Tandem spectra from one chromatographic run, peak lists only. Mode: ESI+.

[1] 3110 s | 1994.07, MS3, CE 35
{"masses": [1900.511, 1907.153, 1957.710, 1960.791, 1967.385, 1968.930, 1977.551, 1978.547, 1985.062, 1986.627, 1988.593, 1989.282, 1991.468],
 "heights": [5, 5, 4, 7, 100, 12, 4, 11, 31, 11, 7, 4, 13]}

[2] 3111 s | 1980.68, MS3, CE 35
{"masses": [1849.135, 1858.582, 1865.019, 1895.373, 1908.891, 1909.996, 1914.736, 1919.161, 1920.163, 1929.909, 1936.134, 1938.287, 1939.673, 1942.955, 1943.713, 1952.131, 1953.559, 1954.363, 1962.058, 1962.996, 1963.837, 1968.087, 1970.916, 1971.780, 1972.871, 1973.626, 1978.260, 1979.024],
 "heights": [5, 6, 6, 52, 9, 5, 7, 15, 14, 100, 5, 21, 47, 6, 61, 80, 16, 8, 35, 17, 65, 16, 6, 12, 15, 12, 7, 20]}

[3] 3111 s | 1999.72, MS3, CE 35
{"masses": [1810.097, 1902.746, 1905.156, 1939.526, 1945.860, 1949.885, 1951.343, 1955.871, 1956.778, 1958.419, 1962.712, 1967.872, 1970.176, 1979.246, 1979.906, 1980.924, 1983.547, 1986.740, 1988.249, 1989.933, 1996.728],
 "heights": [3, 3, 11, 26, 11, 9, 5, 10, 5, 7, 4, 34, 3, 8, 100, 4, 14, 4, 8, 4, 78]}

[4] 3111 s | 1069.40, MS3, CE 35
{"masses": [324.153, 534.340, 584.765, 599.824, 697.513, 744.854, 754.054, 776.982, 793.218, 802.694, 824.661, 845.756, 858.541, 859.875, 877.592, 890.170, 901.078, 906.109, 914.689, 918.148, 941.168, 955.953, 957.454, 971.697, 991.105, 999.013, 1020.307, 1025.457],
 "heights": [25, 20, 18, 80, 33, 38, 18, 29, 62, 21, 20, 50, 100, 33, 22, 57, 100, 95, 24, 51, 67, 27, 18, 65, 56, 58, 65, 27]}

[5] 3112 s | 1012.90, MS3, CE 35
{"masses": [272.461, 439.615, 471.011, 617.572, 659.781, 719.486, 729.591, 746.540, 777.433, 785.995, 809.737, 824.297, 862.006, 862.617, 885.907, 906.583, 914.834, 919.429, 922.738, 948.084, 949.717, 956.710, 988.280, 992.775, 995.851, 997.256, 998.333, 1004.039],
 "heights": [19, 9, 20, 22, 9, 43, 10, 16, 15, 18, 52, 17, 34, 27, 33, 22, 25, 10, 15, 100, 13, 46, 21, 24, 27, 24, 52, 24]}

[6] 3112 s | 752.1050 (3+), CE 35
{"masses": [713.170, 714.095, 907.598, 1012.521, 1013.150, 1069.265, 1841.251, 1884.948, 1903.869, 1923.301, 1926.499, 1937.247, 1939.205, 1948.068, 1952.574, 1958.867, 1967.608, 1977.944, 1978.585, 1980.921, 1984.855, 1988.526, 1989.581, 1992.681, 1994.757, 1996.544, 1997.459, 1999.490],
 "heights": [90, 9, 21, 60, 60, 48, 11, 62, 13, 11, 23, 19, 16, 22, 8, 100, 31, 50, 81, 38, 16, 9, 9, 48, 12, 43, 11, 39]}

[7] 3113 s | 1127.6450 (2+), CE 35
{"masses": [898.745, 990.500, 1012.645, 1013.292, 1069.300, 1094.820, 1103.459, 1151.806, 1152.809, 1264.752, 1460.996, 1512.985, 1590.035, 1814.068, 1815.158, 1819.752, 1863.531, 1876.722, 1914.215, 1927.903, 1949.920, 1962.529, 1981.088, 1985.324, 1986.288, 1987.370, 1994.723, 1999.946],
 "heights": [24, 32, 75, 58, 97, 29, 61, 65, 21, 24, 81, 32, 25, 28, 26, 36, 22, 30, 24, 86, 28, 35, 100, 56, 26, 56, 35, 25]}

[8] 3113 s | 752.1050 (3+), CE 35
{"masses": [713.077, 907.578, 1012.607, 1069.128, 1904.222, 1929.116, 1933.415, 1942.431, 1981.758, 1983.783, 1984.456, 1991.247, 1992.551, 1993.439, 1996.177, 1997.634, 1999.987],
 "heights": [19, 4, 13, 8, 4, 5, 3, 3, 3, 7, 3, 5, 4, 7, 37, 100, 18]}

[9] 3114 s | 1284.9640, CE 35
{"masses": [742.520, 744.189, 838.435, 849.449, 898.646, 932.861, 977.705, 978.586, 998.094, 1002.866, 1053.529, 1055.550, 1106.433, 1107.675, 1123.759, 1128.640, 1151.730, 1152.821, 1169.588, 1174.411, 1197.435, 1200.500, 1219.012, 1225.622, 1229.088, 1256.272, 1262.497, 1265.160],
 "heights": [17, 19, 20, 16, 13, 10, 12, 8, 14, 14, 16, 10, 34, 25, 10, 12, 26, 72, 100, 11, 13, 10, 8, 56, 17, 46, 12, 35]}

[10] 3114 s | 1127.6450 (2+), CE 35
{"masses": [1012.912, 1013.591, 1069.557, 1070.280, 1094.589, 1103.649, 1104.430, 1151.812, 1152.711, 1265.897, 1460.903, 1461.826, 1815.031, 1871.504, 1894.812, 1928.283, 1934.876, 1939.474, 1951.017, 1958.431, 1968.862, 1972.534, 1976.631, 1977.735, 1979.975, 1983.071, 1993.335, 1997.295],
 "heights": [66, 33, 91, 20, 24, 33, 23, 46, 19, 20, 37, 37, 27, 76, 22, 24, 26, 63, 22, 17, 32, 90, 71, 71, 100, 61, 33, 28]}

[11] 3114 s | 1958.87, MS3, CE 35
{"masses": [1808.688, 1825.564, 1840.649, 1863.573, 1870.257, 1871.771, 1873.312, 1875.153, 1878.359, 1897.016, 1903.234, 1906.561, 1908.385, 1914.272, 1921.585, 1922.627, 1923.857, 1926.763, 1935.477, 1939.248, 1940.921, 1941.524, 1942.133, 1944.285, 1945.226, 1949.021, 1951.398, 1952.615],
 "heights": [8, 5, 8, 5, 8, 3, 14, 7, 19, 12, 5, 4, 3, 3, 100, 4, 11, 9, 9, 3, 4, 7, 13, 7, 9, 7, 5, 4]}

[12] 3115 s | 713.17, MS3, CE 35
{"masses": [537.424],
 "heights": [100]}

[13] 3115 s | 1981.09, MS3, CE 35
{"masses": [1842.398, 1853.318, 1856.572, 1859.599, 1880.830, 1884.089, 1890.505, 1899.183, 1902.000, 1912.689, 1923.633, 1943.111, 1945.932, 1946.625, 1950.070, 1951.770, 1953.120, 1954.356, 1957.369, 1958.649, 1959.357, 1964.617, 1966.378, 1969.365, 1973.037, 1973.997, 1975.497, 1978.829],
 "heights": [8, 9, 45, 9, 20, 53, 6, 100, 10, 9, 11, 38, 8, 32, 56, 10, 8, 13, 19, 8, 22, 10, 37, 26, 6, 6, 39, 21]}

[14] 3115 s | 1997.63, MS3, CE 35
{"masses": [1817.412, 1862.174, 1899.796, 1902.456, 1903.494, 1920.855, 1926.423, 1927.639, 1929.366, 1932.757, 1947.125, 1948.019, 1951.813, 1953.286, 1953.925, 1957.860, 1959.145, 1963.137, 1965.591, 1973.870, 1977.285, 1978.932, 1983.458, 1984.085, 1987.463, 1988.512, 1991.101, 1991.935],
 "heights": [26, 9, 17, 7, 10, 6, 13, 84, 16, 15, 12, 19, 23, 25, 50, 44, 7, 6, 9, 8, 12, 14, 11, 14, 8, 15, 100, 6]}

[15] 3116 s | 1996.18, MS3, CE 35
{"masses": [1635.504, 1889.126, 1890.034, 1891.325, 1916.414, 1918.820, 1919.611, 1920.595, 1932.532, 1934.411, 1941.138, 1945.434, 1948.054, 1952.499, 1954.066, 1955.023, 1956.239, 1960.765, 1965.713, 1971.276, 1975.792, 1982.720, 1984.240, 1986.512, 1987.337, 1988.867, 1990.478, 1994.626],
 "heights": [7, 6, 9, 9, 5, 6, 18, 25, 11, 13, 7, 49, 18, 12, 5, 71, 8, 21, 7, 100, 7, 27, 27, 4, 6, 19, 11, 5]}

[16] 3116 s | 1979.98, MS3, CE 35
{"masses": [1827.486, 1847.030, 1855.426, 1886.126, 1889.292, 1909.325, 1938.846, 1940.621, 1945.566, 1954.122, 1960.041, 1964.361, 1966.574, 1968.473, 1969.635, 1970.914, 1971.885, 1974.900, 1976.067, 1977.778, 1978.406],
 "heights": [7, 17, 23, 3, 6, 15, 29, 3, 5, 4, 100, 24, 7, 24, 15, 60, 6, 15, 21, 7, 3]}

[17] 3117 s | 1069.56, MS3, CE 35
{"masses": [437.244, 555.508, 698.148, 844.462, 860.647, 905.840, 924.223, 939.323, 976.874, 977.635, 987.146, 998.664, 1013.133, 1014.317, 1021.942, 1035.839],
 "heights": [24, 14, 14, 17, 38, 100, 22, 16, 19, 99, 45, 89, 69, 50, 25, 31]}

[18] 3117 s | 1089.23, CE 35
{"masses": [744.747, 785.559, 791.392, 927.854, 936.613, 961.295, 988.805, 1049.621, 1052.620, 1070.635, 1071.294],
 "heights": [16, 9, 32, 11, 12, 11, 100, 22, 18, 16, 8]}

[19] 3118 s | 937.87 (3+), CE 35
{"masses": [731.185, 742.533, 830.395, 898.570, 956.943, 972.112, 1035.160, 1054.499, 1151.751, 1185.622, 1290.870, 1800.548, 1931.115, 1954.569, 1956.814, 1959.347, 1960.440, 1961.339, 1967.797, 1969.864, 1984.583, 1988.138, 1990.889, 1991.986, 1994.760, 1996.531, 1998.050, 1998.854],
 "heights": [11, 18, 44, 100, 14, 16, 54, 13, 13, 81, 48, 11, 19, 94, 16, 28, 23, 18, 22, 15, 15, 31, 16, 29, 25, 38, 34, 26]}

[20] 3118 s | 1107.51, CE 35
{"masses": [725.356, 961.973, 1038.922, 1041.431, 1070.793, 1074.152, 1089.435],
 "heights": [43, 20, 50, 14, 14, 100, 14]}

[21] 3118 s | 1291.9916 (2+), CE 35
{"masses": [1256.276, 1269.672, 1271.700, 1374.200, 1486.573, 1694.430, 1854.411, 1860.292, 1881.436, 1902.334, 1909.459, 1911.278, 1925.175, 1926.856, 1939.200, 1940.217, 1947.736, 1966.323, 1970.376, 1976.054, 1976.713, 1979.289, 1981.644, 1983.946, 1985.039, 1986.411, 1991.186, 1993.934],
 "heights": [7, 8, 10, 13, 10, 8, 8, 88, 12, 10, 8, 8, 9, 11, 52, 7, 8, 8, 13, 12, 8, 19, 22, 57, 14, 100, 10, 9]}

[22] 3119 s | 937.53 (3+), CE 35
{"masses": [830.414, 898.590, 1034.947, 1065.653, 1185.551, 1290.737, 1775.006, 1836.913, 1852.676, 1895.144, 1906.252, 1916.130, 1917.544, 1924.930, 1925.732, 1937.201, 1938.946, 1953.759, 1962.246, 1970.181, 1971.999, 1972.939, 1978.307, 1982.143, 1989.868, 1992.030, 1993.502, 1997.883],
 "heights": [6, 13, 9, 9, 7, 15, 8, 16, 37, 19, 7, 6, 21, 7, 30, 14, 14, 100, 9, 18, 8, 7, 49, 35, 8, 20, 45, 11]}

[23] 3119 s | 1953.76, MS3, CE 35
{"masses": [1797.963, 1808.856, 1832.531, 1836.511, 1857.328, 1869.589, 1879.618, 1882.648, 1889.448, 1897.784, 1909.234, 1909.913, 1915.632, 1917.687, 1918.728, 1923.117, 1928.190, 1933.442, 1936.194, 1940.578, 1941.589, 1945.306],
 "heights": [13, 21, 100, 3, 5, 4, 21, 3, 39, 14, 4, 11, 52, 5, 3, 14, 33, 4, 3, 10, 4, 4]}

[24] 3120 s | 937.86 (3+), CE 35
{"masses": [773.858, 860.645, 898.667, 957.171, 1035.721, 1094.790, 1185.735, 1290.733, 1872.975, 1876.643, 1893.577, 1895.888, 1897.246, 1914.691, 1929.515, 1951.787, 1964.817, 1966.226, 1969.836, 1973.627, 1977.320, 1978.879, 1983.173, 1986.791, 1991.173, 1993.282, 1995.608, 1997.749],
 "heights": [7, 7, 19, 9, 8, 10, 17, 26, 9, 28, 48, 14, 8, 7, 12, 54, 12, 18, 12, 12, 23, 10, 9, 86, 21, 100, 8, 28]}

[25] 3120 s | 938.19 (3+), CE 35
{"masses": [731.148, 742.292, 773.898, 830.449, 858.994, 861.164, 898.713, 899.624, 1035.371, 1094.600, 1151.913, 1185.584, 1186.285, 1290.703, 1291.322, 1350.564, 1843.544, 1913.754, 1927.008, 1931.651, 1943.755, 1954.589, 1971.623, 1989.238, 1990.904, 1996.471, 1998.312, 1999.766],
 "heights": [11, 20, 15, 26, 28, 11, 100, 15, 70, 13, 15, 20, 39, 29, 31, 17, 22, 12, 26, 17, 10, 17, 23, 42, 41, 27, 15, 25]}

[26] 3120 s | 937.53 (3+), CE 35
{"masses": [898.516, 908.122, 1035.441, 1080.625, 1185.680, 1290.903, 1834.235, 1841.299, 1856.004, 1864.023, 1892.928, 1911.926, 1918.580, 1926.673, 1934.685, 1938.180, 1940.376, 1950.568, 1952.072, 1964.173, 1967.902, 1975.885, 1983.297, 1989.781, 1990.982, 1995.637, 1997.537, 1998.734],
 "heights": [14, 8, 6, 8, 12, 10, 16, 6, 21, 29, 15, 7, 24, 14, 6, 24, 22, 21, 10, 42, 23, 15, 7, 100, 9, 11, 10, 53]}

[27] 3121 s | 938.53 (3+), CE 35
{"masses": [441.389, 731.433, 742.419, 774.286, 830.336, 831.006, 859.321, 861.259, 898.791, 1035.523, 1063.831, 1094.795, 1095.831, 1152.817, 1185.670, 1186.358, 1291.284, 1350.803, 1948.931, 1955.466, 1974.758, 1977.728, 1979.290, 1987.844, 1990.290, 1993.607, 1998.718, 1999.863],
 "heights": [10, 15, 12, 12, 10, 17, 22, 26, 100, 65, 10, 11, 14, 17, 10, 63, 65, 10, 45, 19, 11, 19, 34, 28, 15, 42, 12, 17]}

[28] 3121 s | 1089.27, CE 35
{"masses": [559.615, 960.779, 986.995],
 "heights": [100, 36, 34]}

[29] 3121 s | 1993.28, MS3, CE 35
{"masses": [1849.352, 1868.865, 1871.864, 1878.984, 1893.074, 1894.433, 1906.925, 1910.571, 1913.319, 1921.615, 1925.489, 1948.334, 1956.063, 1958.295, 1959.549, 1964.733, 1965.465, 1966.559, 1968.289, 1970.486, 1971.969, 1973.376, 1980.910, 1984.852, 1987.994, 1988.986, 1989.643, 1991.394],
 "heights": [13, 11, 15, 9, 12, 13, 23, 16, 19, 29, 15, 13, 11, 9, 65, 15, 13, 89, 16, 8, 14, 26, 76, 46, 100, 45, 22, 18]}

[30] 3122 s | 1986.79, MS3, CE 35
{"masses": [1778.753, 1799.710, 1826.367, 1899.012, 1901.057, 1905.786, 1928.782, 1930.298, 1933.794, 1938.410, 1941.038, 1942.221, 1944.690, 1950.140, 1950.985, 1951.839, 1956.734, 1958.114, 1961.172, 1962.960, 1966.699, 1970.399, 1971.563, 1974.480, 1976.550, 1980.372, 1982.297, 1983.127],
 "heights": [20, 9, 20, 11, 3, 3, 15, 20, 100, 9, 4, 3, 4, 5, 5, 4, 66, 4, 4, 4, 29, 43, 6, 12, 7, 9, 3, 4]}

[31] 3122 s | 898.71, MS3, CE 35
{"masses": [294.564, 302.141, 486.449, 591.626, 607.578, 625.195, 675.797, 737.708, 753.518, 764.624, 773.988, 781.518, 785.556, 787.067, 799.699, 813.690, 823.378, 830.300, 831.148, 836.893, 858.925, 860.913, 864.601, 880.944, 881.794, 882.684, 885.594],
 "heights": [7, 9, 28, 17, 16, 23, 18, 4, 9, 7, 13, 15, 5, 11, 14, 15, 5, 11, 19, 3, 33, 49, 9, 5, 100, 8, 10]}

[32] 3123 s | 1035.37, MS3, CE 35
{"masses": [518.492, 722.140, 737.728, 793.815, 805.264, 833.223, 848.752, 870.122, 872.602, 880.800, 889.305, 905.018, 907.697, 921.958, 930.670, 931.416, 937.371, 946.346, 953.486, 962.311, 970.522, 993.114, 996.774, 1005.268, 1006.688, 1007.614, 1018.048, 1021.108],
 "heights": [37, 30, 29, 20, 68, 44, 26, 59, 32, 53, 96, 30, 55, 23, 42, 25, 86, 49, 81, 33, 44, 26, 35, 27, 73, 78, 100, 41]}

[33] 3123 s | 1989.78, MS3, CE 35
{"masses": [1835.117, 1845.208, 1861.411, 1871.899, 1886.745, 1899.080, 1914.448, 1915.591, 1922.385, 1927.186, 1929.151, 1931.423, 1932.663, 1937.153, 1939.652, 1940.791, 1944.561, 1946.098, 1947.737, 1952.784, 1954.129, 1958.486, 1961.284, 1962.250, 1962.993, 1968.135, 1976.629, 1983.092],
 "heights": [14, 24, 12, 13, 16, 35, 14, 56, 51, 16, 16, 59, 40, 17, 30, 15, 13, 18, 47, 11, 27, 28, 44, 17, 100, 22, 71, 20]}

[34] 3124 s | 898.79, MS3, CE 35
{"masses": [258.219, 298.344, 399.101, 512.462, 625.254, 676.243, 677.334, 723.816, 737.365, 753.499, 764.632, 769.749, 774.167, 777.468, 782.586, 784.550, 787.722, 799.456, 801.477, 808.112, 812.035, 830.086, 837.614, 850.053, 859.519, 864.588, 881.691, 882.626],
 "heights": [16, 11, 21, 18, 14, 34, 13, 34, 22, 13, 13, 8, 24, 8, 11, 19, 13, 41, 10, 8, 16, 10, 11, 17, 34, 20, 100, 33]}

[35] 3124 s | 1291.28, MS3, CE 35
{"masses": [497.133, 654.552, 670.448, 827.535, 849.351, 921.959, 930.491, 1020.624, 1048.995, 1079.586, 1104.818, 1112.940, 1121.615, 1128.347, 1136.576, 1140.636, 1145.708, 1151.072, 1161.216, 1164.938, 1170.969, 1186.618, 1192.662, 1193.459, 1217.773, 1234.807, 1258.987, 1268.912],
 "heights": [25, 35, 61, 24, 34, 45, 22, 26, 51, 66, 47, 55, 58, 25, 100, 63, 78, 80, 82, 44, 28, 27, 27, 27, 36, 30, 54, 59]}

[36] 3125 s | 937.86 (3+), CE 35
{"masses": [576.527, 830.493, 859.010, 860.733, 898.615, 950.066, 1035.075, 1078.486, 1094.908, 1151.748, 1185.690, 1290.916, 1350.648, 1907.140, 1933.819, 1942.014, 1948.602, 1953.903, 1959.743, 1962.423, 1963.975, 1971.519, 1975.108, 1979.108, 1983.242, 1985.720, 1992.912, 1994.426],
 "heights": [9, 15, 19, 12, 68, 18, 49, 19, 9, 26, 61, 44, 13, 13, 10, 16, 15, 96, 12, 39, 23, 58, 10, 32, 100, 10, 14, 12]}

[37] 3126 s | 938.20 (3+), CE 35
{"masses": [441.383, 742.496, 830.602, 858.888, 860.931, 898.703, 899.642, 956.941, 1035.184, 1063.459, 1094.764, 1151.721, 1185.601, 1186.241, 1290.972, 1291.702, 1350.568, 1822.028, 1829.050, 1852.922, 1880.293, 1949.841, 1973.964, 1976.570, 1979.286, 1980.806, 1986.130, 1997.686],
 "heights": [8, 22, 32, 11, 18, 100, 8, 8, 50, 9, 12, 14, 56, 28, 54, 7, 13, 7, 18, 7, 59, 8, 19, 77, 14, 24, 16, 40]}

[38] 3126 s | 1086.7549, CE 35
{"masses": [641.629, 707.870, 813.880, 884.611, 939.753, 961.510],
 "heights": [25, 27, 23, 37, 88, 100]}

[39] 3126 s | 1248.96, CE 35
{"masses": [363.024, 592.192, 641.472, 692.473, 742.495, 1022.172, 1027.554, 1131.851, 1228.614],
 "heights": [22, 15, 10, 74, 17, 51, 29, 67, 100]}

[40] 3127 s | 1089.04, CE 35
{"masses": [669.851, 730.216, 730.875, 793.050, 801.770, 826.176, 1074.177, 1075.463, 1079.192],
 "heights": [100, 17, 56, 34, 19, 44, 33, 52, 34]}

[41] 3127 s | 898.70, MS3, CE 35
{"masses": [430.344, 460.032, 512.275, 548.436, 597.652, 615.802, 625.546, 651.603, 658.571, 669.624, 750.372, 754.341, 764.347, 773.922, 781.605, 784.539, 799.552, 817.125, 823.161, 830.534, 839.537, 840.492, 851.401, 858.875, 860.781, 864.650, 881.773, 882.519],
 "heights": [17, 9, 16, 6, 4, 16, 5, 25, 24, 10, 16, 5, 11, 26, 7, 36, 5, 5, 44, 19, 7, 15, 38, 31, 31, 21, 100, 39]}

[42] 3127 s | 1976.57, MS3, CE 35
{"masses": [709.041, 1817.955, 1847.308, 1872.335, 1892.467, 1895.302, 1899.239, 1904.929, 1913.328, 1914.337, 1922.275, 1928.386, 1938.199, 1943.657, 1946.495, 1950.555, 1951.232, 1955.160, 1956.379, 1960.109, 1961.153, 1962.097, 1967.193, 1967.885, 1970.271, 1971.638, 1972.307, 1974.476],
 "heights": [4, 57, 4, 5, 39, 5, 6, 8, 6, 4, 7, 8, 4, 5, 6, 11, 6, 20, 8, 5, 4, 4, 13, 14, 38, 100, 5, 14]}

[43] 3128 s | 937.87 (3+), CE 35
{"masses": [831.050, 859.088, 898.709, 1035.134, 1185.828, 1290.839, 1929.193, 1930.674, 1944.370, 1947.952, 1951.651, 1961.657, 1963.879, 1965.229, 1967.608, 1974.644, 1975.348, 1978.523, 1981.241, 1982.610, 1983.789, 1987.498, 1992.637, 1994.125, 1996.178, 1997.307, 1998.851, 1999.473],
 "heights": [8, 9, 25, 13, 15, 22, 11, 12, 6, 40, 8, 6, 7, 10, 7, 6, 25, 6, 26, 13, 6, 100, 37, 56, 5, 46, 6, 9]}

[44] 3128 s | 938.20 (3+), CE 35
{"masses": [742.429, 830.525, 859.099, 860.657, 898.615, 1035.112, 1035.786, 1063.857, 1094.880, 1151.865, 1185.799, 1290.950, 1350.599, 1885.283, 1905.774, 1910.329, 1933.142, 1942.252, 1950.043, 1955.526, 1960.873, 1964.583, 1965.633, 1969.839, 1975.267, 1980.340, 1983.247, 1996.687],
 "heights": [10, 38, 16, 10, 100, 34, 12, 10, 10, 15, 50, 44, 18, 11, 12, 55, 41, 92, 41, 16, 13, 17, 22, 19, 17, 14, 10, 29]}

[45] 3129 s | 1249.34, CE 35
{"masses": [598.160, 657.202, 967.270, 970.169, 975.969, 1138.442, 1159.372, 1177.773, 1196.500],
 "heights": [52, 33, 40, 79, 58, 30, 100, 60, 16]}

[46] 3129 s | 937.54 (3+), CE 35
{"masses": [858.821, 898.458, 925.662, 1035.113, 1094.854, 1106.218, 1185.508, 1290.697, 1850.084, 1867.547, 1873.243, 1886.837, 1915.567, 1935.316, 1943.802, 1944.709, 1958.178, 1962.212, 1966.798, 1975.785, 1977.386, 1984.637, 1986.041, 1991.067, 1992.853, 1996.349, 1997.621, 1999.183],
 "heights": [15, 48, 18, 25, 19, 13, 34, 41, 34, 13, 14, 30, 25, 88, 18, 71, 95, 48, 29, 100, 50, 26, 19, 21, 31, 73, 89, 20]}

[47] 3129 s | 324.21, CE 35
{"masses": [212.101, 268.133],
 "heights": [3, 100]}

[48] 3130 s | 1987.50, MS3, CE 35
{"masses": [1817.641, 1858.995, 1872.772, 1882.473, 1884.609, 1903.405, 1913.917, 1916.083, 1917.875, 1924.522, 1936.964, 1939.209, 1943.215, 1951.418, 1952.805, 1958.328, 1959.900, 1961.901, 1969.467, 1971.231, 1972.277, 1972.955, 1975.907, 1976.684, 1980.663, 1982.304, 1984.290, 1985.584],
 "heights": [13, 7, 7, 11, 11, 76, 6, 15, 8, 13, 8, 61, 10, 15, 17, 100, 55, 16, 4, 7, 6, 12, 6, 32, 4, 6, 12, 41]}

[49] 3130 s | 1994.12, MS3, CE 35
{"masses": [1820.994, 1821.961, 1840.395, 1873.731, 1900.504, 1905.956, 1908.861, 1915.514, 1918.234, 1930.817, 1935.370, 1938.130, 1944.174, 1951.653, 1954.390, 1955.567, 1961.281, 1971.671, 1973.717, 1975.311, 1976.704, 1978.252, 1980.784, 1982.678, 1988.627, 1989.658, 1990.999],
 "heights": [5, 7, 5, 4, 4, 10, 12, 26, 27, 12, 5, 8, 56, 5, 100, 4, 4, 4, 7, 11, 27, 24, 33, 5, 9, 61, 32]}

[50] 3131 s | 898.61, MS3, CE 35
{"masses": [517.922, 532.199, 676.014, 707.583, 711.117, 753.753, 799.560, 860.845, 864.800, 881.673],
 "heights": [24, 5, 10, 15, 5, 30, 10, 20, 41, 100]}

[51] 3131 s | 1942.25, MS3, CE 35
{"masses": [658.855, 1730.639, 1791.927, 1838.786, 1842.744, 1860.469, 1876.904, 1881.713, 1883.653, 1898.792, 1901.504, 1902.974, 1905.938, 1921.041, 1922.000, 1924.133, 1927.136, 1929.052, 1930.223, 1931.491, 1936.603, 1938.477],
 "heights": [5, 3, 14, 5, 18, 4, 26, 5, 6, 4, 5, 10, 4, 16, 5, 51, 13, 5, 8, 11, 9, 100]}

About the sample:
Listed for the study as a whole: food metagenome, blank sample
Mass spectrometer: LTQ-FT (Thermo Fisher Scientific)
Run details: organism: food metagenome; food: Liquid milk
Study: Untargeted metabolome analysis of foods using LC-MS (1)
